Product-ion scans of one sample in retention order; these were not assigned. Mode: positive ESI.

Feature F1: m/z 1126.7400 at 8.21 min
{"ms2": [[1126.7429, 999], [213.1595, 146], [185.1648, 140], [136.0755, 423], [86.0962, 355]]}

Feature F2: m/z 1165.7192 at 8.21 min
{"ms2": [[1165.7192, 999], [407.2651, 33], [226.1182, 134], [136.0753, 639], [86.0965, 295]]}

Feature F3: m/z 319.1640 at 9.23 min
{"ms2": [[319.1653, 42], [231.1847, 999], [174.1271, 116], [148.1114, 104], [98.0961, 48]]}

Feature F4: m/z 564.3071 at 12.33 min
{"ms2": [[564.3071, 211], [204.0418, 999], [124.9998, 67], [106.0649, 341], [80.0497, 45]]}

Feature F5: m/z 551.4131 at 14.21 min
{"ms2": [[237.1528, 122], [236.1496, 999], [184.0738, 212], [144.1019, 58], [104.1074, 45]]}

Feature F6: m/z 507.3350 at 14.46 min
{"ms2": [[184.0732, 360], [124.9996, 114], [104.1069, 999], [86.0965, 111]]}

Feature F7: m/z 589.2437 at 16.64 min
{"ms2": [[589.2430, 999], [587.2271, 53], [529.2242, 145], [485.2327, 102], [471.2154, 29]]}

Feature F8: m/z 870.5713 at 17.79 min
{"ms2": [[870.5680, 999], [533.2529, 32], [184.0728, 295], [132.1010, 263], [104.1063, 659]]}

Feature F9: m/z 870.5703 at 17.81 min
{"ms2": [[870.5706, 999], [593.2754, 52], [184.0725, 287], [132.1013, 286], [104.1065, 712]]}

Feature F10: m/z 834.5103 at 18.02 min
{"ms2": [[834.5114, 412], [802.4833, 101], [649.5045, 120], [617.4770, 115], [341.3060, 57], [277.1795, 999], [249.1848, 188], [231.1744, 96], [184.0730, 915], [137.0592, 199]]}

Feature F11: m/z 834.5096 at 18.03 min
{"ms2": [[834.5115, 429], [802.4843, 103], [649.5046, 113], [617.4777, 121], [364.2132, 58], [277.1795, 999], [249.1848, 181], [231.1745, 101], [184.0731, 990], [137.0595, 206]]}

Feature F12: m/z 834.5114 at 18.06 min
{"ms2": [[834.5128, 275], [802.4836, 65], [649.5020, 76], [617.4756, 90], [341.3049, 52], [277.1795, 947], [249.1845, 176], [231.1735, 86], [184.0727, 999], [137.0591, 212]]}

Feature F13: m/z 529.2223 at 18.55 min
{"ms2": [[529.2225, 999], [456.2305, 187], [389.2671, 459], [103.0386, 107], [91.0539, 41]]}

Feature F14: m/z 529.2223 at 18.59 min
{"ms2": [[529.2215, 999], [456.2301, 209], [389.2678, 484], [103.0388, 95], [91.0542, 52]]}

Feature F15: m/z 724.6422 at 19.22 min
{"ms2": [[724.6418, 999], [460.3992, 736], [361.2728, 90], [184.0722, 148], [85.1008, 50]]}

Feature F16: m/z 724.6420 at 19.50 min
{"ms2": [[724.6432, 999], [460.3995, 648], [361.2743, 100], [184.0730, 130], [85.1010, 48]]}

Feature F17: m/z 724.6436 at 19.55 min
{"ms2": [[724.6439, 999], [460.4001, 699], [184.0727, 118], [144.1021, 62], [85.1015, 41]]}

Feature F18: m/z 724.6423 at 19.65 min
{"ms2": [[724.6417, 999], [585.5208, 144], [460.3998, 819], [184.0732, 124], [144.1026, 56], [85.1012, 40], [71.0853, 38]]}

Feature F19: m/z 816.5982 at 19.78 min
{"ms2": [[816.5943, 400], [814.6298, 82], [184.0724, 999], [132.1013, 126], [104.1066, 341]]}

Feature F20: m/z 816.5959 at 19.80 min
{"ms2": [[816.5942, 529], [814.6233, 93], [184.0724, 999], [132.1011, 155], [104.1063, 455]]}

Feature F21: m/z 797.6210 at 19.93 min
{"ms2": [[797.6243, 72], [185.0759, 105], [184.0730, 999], [124.9992, 43], [86.0960, 53]]}

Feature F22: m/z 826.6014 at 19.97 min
{"ms2": [[826.6021, 487], [824.6509, 96], [184.0725, 999], [132.1015, 139], [104.1066, 360]]}

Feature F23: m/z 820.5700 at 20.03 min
{"ms2": [[820.5697, 833], [817.6004, 149], [184.0725, 999], [132.1015, 288], [104.1065, 980]]}

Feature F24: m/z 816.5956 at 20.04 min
{"ms2": [[816.5947, 999], [814.5775, 142], [798.5886, 96], [184.0727, 557], [146.9810, 74], [132.1014, 319], [104.1066, 843]]}

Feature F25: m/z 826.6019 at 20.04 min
{"ms2": [[826.6010, 793], [824.6503, 96], [184.0728, 999], [132.1011, 163], [104.1067, 475]]}

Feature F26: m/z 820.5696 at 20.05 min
{"ms2": [[820.5701, 924], [817.6001, 165], [184.0723, 977], [132.1013, 319], [104.1065, 999]]}

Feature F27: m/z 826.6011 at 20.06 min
{"ms2": [[826.6006, 861], [824.6484, 93], [184.0726, 999], [132.1012, 199], [104.1064, 538]]}

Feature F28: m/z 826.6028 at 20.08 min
{"ms2": [[826.5988, 788], [824.6451, 100], [184.0723, 999], [132.1012, 193], [104.1063, 512]]}

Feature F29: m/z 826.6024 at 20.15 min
{"ms2": [[826.6019, 923], [824.6500, 107], [823.6374, 40], [184.0729, 999], [132.1017, 204], [104.1067, 581]]}

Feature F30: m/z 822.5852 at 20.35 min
{"ms2": [[822.5846, 979], [820.5697, 127], [184.0725, 456], [132.1014, 318], [104.1065, 999]]}

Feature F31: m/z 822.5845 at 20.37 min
{"ms2": [[822.5847, 999], [820.5709, 92], [184.0725, 331], [132.1013, 289], [104.1065, 881]]}

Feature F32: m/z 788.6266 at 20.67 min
{"ms2": [[788.6280, 103], [184.0730, 999]]}

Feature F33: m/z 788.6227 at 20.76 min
{"ms2": [[788.6258, 126], [184.0723, 999]]}

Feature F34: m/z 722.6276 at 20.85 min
{"ms2": [[722.6284, 763], [460.3998, 999], [132.1018, 256], [104.1069, 743]]}

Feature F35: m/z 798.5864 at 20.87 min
{"ms2": [[798.5878, 349], [796.6208, 137], [184.0730, 999], [132.1018, 102], [104.1068, 331], [86.0964, 47]]}

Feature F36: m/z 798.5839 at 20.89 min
{"ms2": [[798.5865, 414], [796.6191, 137], [184.0728, 999], [132.1017, 118], [104.1066, 414], [86.0962, 48]]}

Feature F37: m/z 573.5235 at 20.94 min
{"ms2": [[573.5233, 999], [349.2742, 190], [179.1428, 613], [123.0799, 96], [95.0861, 49]]}

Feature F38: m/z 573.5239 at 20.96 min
{"ms2": [[573.5214, 999], [349.2727, 170], [179.1426, 610], [107.0854, 49]]}

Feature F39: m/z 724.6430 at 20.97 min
{"ms2": [[724.6407, 429], [722.5543, 602], [460.3990, 999], [144.1016, 69], [132.1017, 216], [104.1066, 748]]}

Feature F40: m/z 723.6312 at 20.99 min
{"ms2": [[723.6291, 349], [460.3990, 999], [144.1012, 53], [132.1016, 227], [104.1065, 729]]}

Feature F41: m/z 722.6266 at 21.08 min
{"ms2": [[722.6270, 809], [460.3989, 999], [132.1012, 184], [104.1065, 741]]}

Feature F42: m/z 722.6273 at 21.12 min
{"ms2": [[722.6268, 934], [460.3993, 999], [132.1013, 194], [104.1065, 685]]}

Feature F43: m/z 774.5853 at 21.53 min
{"ms2": [[774.5860, 914], [771.6048, 51], [184.0729, 513], [132.1018, 285], [104.1069, 999]]}

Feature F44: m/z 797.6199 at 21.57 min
{"ms2": [[184.0728, 244], [132.1015, 335], [104.1067, 999]]}

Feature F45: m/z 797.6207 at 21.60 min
{"ms2": [[184.0728, 242], [132.1016, 322], [104.1067, 999]]}

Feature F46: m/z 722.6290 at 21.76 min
{"ms2": [[722.6295, 916], [460.4007, 999], [144.1018, 54]]}

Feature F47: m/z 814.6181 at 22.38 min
{"ms2": [[814.6175, 999], [535.2708, 151], [192.1222, 15], [184.0735, 197], [104.1069, 75]]}

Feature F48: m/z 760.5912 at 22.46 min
{"ms2": [[760.5936, 261], [758.5905, 140], [236.1501, 115], [184.0732, 999], [86.0969, 41]]}

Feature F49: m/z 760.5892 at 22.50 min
{"ms2": [[760.5929, 270], [758.5921, 150], [236.1494, 106], [184.0735, 999]]}

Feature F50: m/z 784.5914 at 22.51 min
{"ms2": [[784.5939, 127], [184.0734, 999]]}

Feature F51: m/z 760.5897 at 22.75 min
{"ms2": [[760.5944, 279], [758.5894, 85], [236.1487, 80], [184.0734, 999], [101.0712, 553]]}

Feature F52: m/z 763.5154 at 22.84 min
{"ms2": [[761.6003, 84], [236.1493, 45], [184.0734, 999], [101.0710, 994]]}

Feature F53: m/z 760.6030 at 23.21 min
{"ms2": [[760.6045, 538], [758.6290, 70], [522.3812, 53], [236.1495, 148], [184.0735, 999], [104.1079, 56], [86.0967, 44]]}

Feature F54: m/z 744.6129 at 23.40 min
{"ms2": [[744.6096, 342], [460.3991, 275], [184.0728, 999]]}

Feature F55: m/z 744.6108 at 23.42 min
{"ms2": [[744.6122, 447], [742.5751, 47], [460.3997, 333], [184.0732, 999]]}

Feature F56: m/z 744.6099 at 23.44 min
{"ms2": [[744.6125, 547], [742.5735, 46], [460.4005, 410], [184.0733, 999], [86.0965, 45]]}

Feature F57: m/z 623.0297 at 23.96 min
{"ms2": [[623.0313, 848], [540.0063, 656], [393.9713, 337], [331.9538, 219], [184.0734, 999], [86.0962, 111]]}

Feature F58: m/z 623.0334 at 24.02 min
{"ms2": [[623.0315, 999], [540.0065, 705], [455.9871, 284], [393.9714, 314], [331.9547, 233], [289.9438, 139], [269.9363, 121], [184.0733, 827]]}

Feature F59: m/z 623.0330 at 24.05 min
{"ms2": [[623.0302, 999], [540.0056, 773], [455.9875, 312], [393.9703, 351], [351.9608, 216], [331.9545, 278], [289.9423, 194], [184.0734, 583]]}

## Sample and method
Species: Orbicella faveolata
MS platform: impact II
Preparation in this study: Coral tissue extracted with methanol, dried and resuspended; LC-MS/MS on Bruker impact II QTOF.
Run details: time: Fall; material: coral tissue extract
Title: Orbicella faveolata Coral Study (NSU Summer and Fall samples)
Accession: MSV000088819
